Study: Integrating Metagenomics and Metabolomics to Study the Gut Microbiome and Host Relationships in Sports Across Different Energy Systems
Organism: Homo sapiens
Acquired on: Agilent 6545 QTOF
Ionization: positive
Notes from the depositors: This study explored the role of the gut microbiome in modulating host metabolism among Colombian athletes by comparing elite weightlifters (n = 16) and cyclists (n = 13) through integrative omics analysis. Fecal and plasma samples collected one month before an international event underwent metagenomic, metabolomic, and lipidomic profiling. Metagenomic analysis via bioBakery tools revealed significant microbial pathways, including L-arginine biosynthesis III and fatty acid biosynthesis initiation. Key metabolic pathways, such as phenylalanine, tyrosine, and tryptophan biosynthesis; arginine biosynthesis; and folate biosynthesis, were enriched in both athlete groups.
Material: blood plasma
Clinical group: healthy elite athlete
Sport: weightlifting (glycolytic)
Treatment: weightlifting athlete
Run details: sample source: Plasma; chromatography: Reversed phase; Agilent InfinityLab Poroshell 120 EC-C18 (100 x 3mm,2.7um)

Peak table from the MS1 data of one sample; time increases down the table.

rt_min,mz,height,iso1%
11.69,1043.137,5.0e3,115
11.69,1063.671,4.2e3,70
11.69,552.261,3.9e3,49
11.69,613.420,3.2e3,-
11.69,1045.141,3.1e3,145
11.69,1014.157,3.0e3,-
11.69,566.310,1.9e3,-
11.69,540.306,1.8e3,47
11.69,795.972,1.6e3,81
11.69,497.070,1.5e3,-
11.69,280.080,1.5e3,-
11.70,1046.592,6.5e3,68
11.70,459.249,6.2e3,32
11.70,841.342,6.2e3,34
11.70,1035.639,5.7e3,60
11.70,568.339,5.0e3,32
11.70,1074.597,4.8e3,66
11.70,598.266,4.0e3,54
11.70,1027.665,3.9e3,149
11.70,591.263,3.9e3,37
11.70,766.486,3.1e3,-
11.70,1094.600,2.4e3,-
11.70,1042.592,2.4e3,-
11.70,780.996,1.7e3,-
11.70,1066.650,1.7e3,-
11.70,584.311,1.6e3,-
11.70,782.456,1.4e3,149
11.70,548.309,1.3e3,-
11.70,1055.640,1.3e3,-
11.72,538.309,8.9e3,-
11.72,339.290,7.7e3,22
11.72,508.339,6.5e3,34
11.72,1017.688,3.7e3,-
11.72,579.262,2.9e3,-
11.72,341.269,2.0e3,-
11.72,533.787,1.8e3,-
11.72,475.224,1.4e3,-
11.72,520.366,1.2e3,-
11.73,585.229,6.1e3,23
11.73,634.292,4.8e3,34
11.73,618.247,3.4e3,34
11.73,606.298,3.3e3,-
11.73,663.244,3.0e3,-
11.73,653.216,2.6e3,-
11.73,805.318,1.8e3,-
11.75,102.091,2.6e3,-
11.75,85.943,2.0e3,-
11.75,645.186,1.9e3,-
11.77,704.517,2.3e3,38
11.77,568.428,1.7e3,-
11.77,748.542,1.6e3,-
11.77,279.232,1.3e3,-
11.78,632.312,1.8e3,-
11.78,286.311,1.8e3,-
11.78,534.355,1.7e3,-
11.80,528.310,7.8e3,35
11.80,184.087,7.6e3,-
11.80,184.099,6.2e3,-
11.80,240.269,5.4e3,-
11.80,621.274,5.0e3,51
11.80,564.325,4.3e3,36
11.80,611.244,4.1e3,39
11.80,504.346,3.1e3,-
11.80,644.263,3.0e3,-
11.80,645.270,2.2e3,-
11.80,485.263,2.2e3,-
11.80,867.359,2.1e3,-
11.80,660.307,2.0e3,-
11.80,642.303,2.0e3,-
11.80,605.278,2.0e3,-
11.80,689.259,2.0e3,66
11.80,624.280,1.9e3,-
11.80,608.291,1.2e3,-
11.80,235.170,1.2e3,-
11.82,616.463,2.8e3,39
11.82,660.489,2.7e3,-
11.82,333.355,2.3e3,-
11.83,316.285,2.4e3,-
11.83,67.998,1.3e3,-
11.85,572.437,2.8e3,33
11.85,291.252,1.5e3,-
11.87,528.412,3.1e3,35
11.87,161.097,3.0e3,-
11.87,484.385,2.2e3,51
11.87,93.956,1.3e3,-
11.88,135.044,7.6e3,9
11.88,335.281,2.2e3,-
11.88,333.145,1.8e3,-
11.88,423.333,1.2e3,-
11.90,372.348,5.3e3,-
11.90,379.306,2.3e3,-
11.90,440.359,2.3e3,-
11.90,132.102,1.4e3,-
11.90,730.594,1.3e3,-
11.90,102.955,1.2e3,-
11.92,581.309,8.2e3,30
11.92,283.264,1.9e3,-
11.93,429.374,2.5e3,-
11.93,450.358,1.5e3,-
11.93,121.028,1.2e3,-
11.95,540.367,6.5e3,36
11.95,440.314,3.5e3,-
11.95,219.175,2.7e3,-
11.95,105.935,2.0e3,-
11.95,447.347,1.7e3,-
11.95,119.087,1.5e3,-
11.95,688.484,1.5e3,-
11.97,119.049,1.2e3,-
11.98,502.290,4.5e3,27
11.98,547.160,3.6e3,32
11.98,462.298,2.4e3,-
11.98,308.296,2.0e3,-
11.98,207.174,1.7e3,-
11.98,644.459,1.6e3,-
11.98,579.226,1.3e3,-
11.98,227.202,1.3e3,-
12.00,367.285,3.5e3,-
12.00,669.202,2.0e3,-
12.00,790.570,1.3e3,-
12.02,611.245,4.5e3,-
12.02,568.339,3.8e3,-
12.02,660.307,3.4e3,-
12.02,627.261,2.0e3,-
12.02,645.267,2.0e3,-
12.02,831.333,1.8e3,-
12.02,585.375,1.2e3,-
12.03,572.372,7.4e3,37
12.03,689.261,2.9e3,-
12.03,1056.621,2.3e3,63
12.03,437.326,1.8e3,-
12.03,642.302,1.5e3,-
12.03,787.663,1.4e3,-
12.03,646.266,1.3e3,-
12.03,959.645,1.3e3,-
12.03,529.316,1.3e3,-
12.05,548.812,9.0e3,81
12.05,1087.669,6.3e3,50
12.05,485.265,5.1e3,36
12.05,867.357,4.9e3,43
12.05,811.990,4.9e3,-
12.05,541.329,4.9e3,47
12.05,125.000,4.9e3,-
12.05,1017.689,3.5e3,-
12.05,534.338,3.5e3,60
12.05,525.404,3.3e3,-
12.05,805.008,3.2e3,105
12.05,1026.694,3.2e3,-
12.05,590.330,3.1e3,54
12.05,617.279,3.1e3,45
12.05,624.282,3.1e3,36
12.05,1027.668,3.0e3,75
12.05,606.308,3.0e3,36
12.05,559.803,2.5e3,-
12.05,820.979,2.4e3,-
12.05,240.100,2.2e3,-
12.05,314.029,2.1e3,-
12.05,604.271,1.7e3,-
12.05,545.827,1.6e3,-
12.05,505.390,1.5e3,-
12.05,775.512,1.4e3,-
12.05,889.338,1.3e3,-
12.06,795.010,8.7e3,85
12.06,564.325,8.0e3,34
12.06,809.487,5.9e3,113
12.06,578.276,5.4e3,-
12.06,794.515,4.4e3,-
12.06,258.110,4.1e3,-
12.06,576.275,4.0e3,-
12.06,596.371,3.7e3,-
12.06,639.436,3.6e3,-
12.06,1034.688,3.6e3,-
12.06,579.275,3.4e3,-
12.06,533.341,3.2e3,78
12.06,580.273,2.9e3,52
12.06,925.622,1.6e3,-
12.06,612.322,1.5e3,-
12.08,644.263,3.6e3,-
12.08,605.278,2.4e3,-
12.08,796.525,2.2e3,-
12.08,714.344,1.9e3,-
12.08,660.237,1.8e3,-
12.08,612.248,1.7e3,-
12.08,614.250,1.5e3,-
12.08,809.354,1.4e3,-
12.10,476.374,4.1e3,-
12.10,277.181,3.1e3,-
12.10,632.312,2.4e3,-
12.10,679.233,2.4e3,-
12.10,613.244,1.8e3,-
12.10,556.407,1.5e3,-
12.11,417.337,2.8e3,-
12.11,600.432,1.7e3,-
12.11,414.358,1.4e3,-
12.11,661.312,1.3e3,-
12.15,510.400,2.6e3,-
12.15,121.028,1.9e3,-
12.15,158.154,1.4e3,-
12.15,161.096,1.2e3,-
12.16,119.086,3.2e3,-
12.16,105.044,1.3e3,-
12.18,163.076,5.0e3,-
12.18,530.324,4.0e3,-
12.18,77.039,2.3e3,-
12.18,398.364,1.9e3,-
12.18,785.650,1.7e3,-
12.20,299.163,6.0e3,12
12.20,105.033,4.9e3,-
12.20,421.233,4.9e3,-
12.20,445.295,4.5e3,31
12.20,365.137,2.9e3,-
12.20,80.940,1.8e3,-
12.20,437.204,1.5e3,-
12.20,140.068,1.4e3,-
12.21,548.372,6.2e3,37
12.23,394.330,1.9e3,-
12.25,594.355,3.6e3,-
12.25,416.372,2.1e3,-
12.25,354.337,1.2e3,-
12.26,532.338,3.7e3,-
12.26,511.400,2.0e3,-
12.30,452.374,6.7e3,-
12.30,458.347,2.3e3,22
12.30,414.359,1.9e3,-
12.30,780.588,1.5e3,-
12.30,415.360,1.4e3,-
12.30,568.428,1.4e3,-
12.31,358.369,3.4e3,-
12.31,71.940,3.1e3,-
12.31,219.175,1.4e3,-
12.31,324.326,1.2e3,-
12.33,309.327,5.5e3,22
12.33,385.379,2.7e3,-
12.33,466.329,1.4e3,-
12.35,249.186,2.2e3,-
12.35,271.264,1.3e3,-
12.35,369.352,1.2e3,-
12.36,369.385,3.7e3,37
12.36,323.165,3.0e3,-
12.36,440.411,2.3e3,-
12.36,185.117,1.5e3,-
12.36,566.402,1.5e3,69
12.36,395.277,1.3e3,-
12.38,101.060,7.6e3,-
12.38,111.044,6.4e3,-
12.38,281.173,4.9e3,-
12.38,83.049,3.1e3,-
12.38,544.387,2.7e3,49
12.38,129.055,1.8e3,-
12.38,186.222,1.2e3,-
12.38,55.055,1.2e3,-
12.39,464.314,8.0e3,31
12.41,530.359,5.0e3,31
12.41,522.876,3.0e3,-
12.41,513.860,1.7e3,-
12.43,104.107,7.8e3,-
12.43,491.848,2.5e3,61
12.43,147.117,1.5e3,-
12.43,632.263,1.4e3,-
12.43,343.191,1.3e3,-
12.43,118.942,1.3e3,-
12.43,117.935,1.2e3,-
12.43,113.964,1.2e3,-
12.44,223.064,7.3e3,-
12.44,500.363,4.6e3,49
12.46,570.353,3.6e3,35
12.46,259.112,3.5e3,-
12.46,500.361,3.0e3,75
12.48,478.349,5.3e3,53
12.48,469.836,4.2e3,33
12.48,549.416,1.4e3,-
12.51,456.336,3.9e3,41
12.51,447.821,3.8e3,61
12.51,894.637,2.3e3,-
12.51,233.191,1.5e3,-
12.51,416.365,1.4e3,-
12.51,881.487,1.3e3,-
12.51,239.202,1.2e3,-
12.53,850.610,3.5e3,52
12.53,425.809,3.3e3,40
12.53,273.186,2.9e3,-
12.53,161.096,2.8e3,-
12.53,177.112,1.3e3,-
12.53,74.937,1.3e3,-
12.54,135.044,6.1e3,-
12.54,281.052,5.9e3,-
12.54,225.043,5.3e3,-
12.54,355.070,4.6e3,-
12.54,371.102,4.2e3,-
12.54,297.083,4.0e3,-
12.54,224.064,3.5e3,-
12.54,149.059,2.8e3,-
12.54,411.094,2.5e3,42
12.54,356.070,2.0e3,-
12.54,209.012,2.0e3,-
12.54,434.322,1.9e3,-
12.54,225.062,1.8e3,-
12.54,95.086,1.7e3,-
12.56,324.363,3.5e3,32
12.56,319.285,3.3e3,26
12.56,421.224,3.1e3,-
12.56,443.206,2.9e3,-
12.56,341.267,2.7e3,-
12.56,327.196,2.6e3,-
12.56,459.179,2.4e3,-
12.56,207.033,2.2e3,-
12.56,403.795,1.3e3,-
12.59,465.171,1.7e3,-
12.61,360.363,5.1e3,39
12.61,590.383,5.1e3,-
12.61,346.009,2.1e3,-
12.63,259.155,8.9e3,-
12.63,121.040,8.3e3,-
12.63,744.589,8.3e3,42
12.63,93.034,7.9e3,-
12.63,306.092,7.4e3,-
12.63,139.003,7.3e3,-
12.63,548.372,6.2e3,-
12.63,689.561,6.2e3,41
12.63,291.068,5.0e3,-
12.63,598.387,5.0e3,-
12.63,734.569,4.5e3,30
12.63,746.604,4.2e3,36
12.63,772.619,3.8e3,38
12.63,719.570,3.6e3,-
12.63,774.600,3.6e3,-
12.63,591.385,3.5e3,-
12.63,687.544,3.3e3,47
12.63,757.618,3.1e3,-
12.63,731.605,2.9e3,71
12.63,68.998,2.9e3,-
12.63,302.020,2.7e3,-
12.63,399.179,2.6e3,-
12.63,157.013,2.3e3,-
12.63,150.050,2.1e3,-
12.63,838.632,1.9e3,-
12.63,122.054,1.7e3,-
12.63,762.671,1.4e3,-
12.63,521.342,1.2e3,-
12.64,787.660,8.7e3,-
12.64,772.587,8.4e3,52
12.64,705.591,6.6e3,53
12.64,811.668,6.6e3,60
12.64,813.685,6.5e3,41
12.64,729.591,6.4e3,45
12.64,496.374,6.3e3,17
12.64,706.540,5.4e3,39
12.64,191.144,4.9e3,-
12.64,506.361,4.8e3,-
12.64,701.559,4.5e3,67
12.64,834.601,4.3e3,76
12.64,792.591,4.1e3,51
12.64,809.652,3.6e3,-
12.64,746.570,3.5e3,46
12.64,718.579,3.4e3,-
12.64,730.539,3.4e3,47
12.64,836.616,3.3e3,63
12.64,715.574,2.6e3,-
12.64,744.554,2.4e3,-
12.64,716.578,2.2e3,59
12.64,209.154,1.9e3,-
12.64,522.378,1.9e3,-
12.64,799.669,1.6e3,-
12.64,820.621,1.5e3,-
12.64,781.617,1.3e3,-
12.66,395.278,3.8e3,-
12.66,355.285,2.4e3,-
12.66,165.091,2.3e3,-
12.66,675.539,2.0e3,-
12.66,315.195,1.8e3,-
12.66,121.101,1.7e3,-
12.66,798.599,1.3e3,-
12.68,301.217,5.0e3,-
12.68,416.366,1.9e3,-
12.68,479.335,1.5e3,-
12.68,568.388,1.5e3,69
12.68,372.349,1.3e3,-
12.68,908.504,1.3e3,-
12.69,540.428,2.5e3,-
12.69,546.375,2.2e3,94
12.69,613.452,1.5e3,-
12.71,338.365,1.4e3,-
12.71,463.341,1.3e3,-
12.72,569.427,2.3e3,53
12.74,524.366,5.0e3,33
12.74,536.372,4.8e3,-
12.74,537.375,2.8e3,-
12.74,780.603,1.5e3,-
12.74,614.451,1.3e3,-
12.74,272.259,1.2e3,-
12.76,525.400,4.0e3,-
12.76,493.835,2.5e3,-
12.77,502.348,4.0e3,62
12.77,249.187,1.2e3,-
12.79,363.311,5.2e3,28
12.79,481.374,4.0e3,-
12.79,465.249,3.9e3,-
12.79,503.206,3.7e3,27
12.79,471.823,3.1e3,54
12.79,380.339,2.2e3,-
12.79,503.353,1.8e3,-
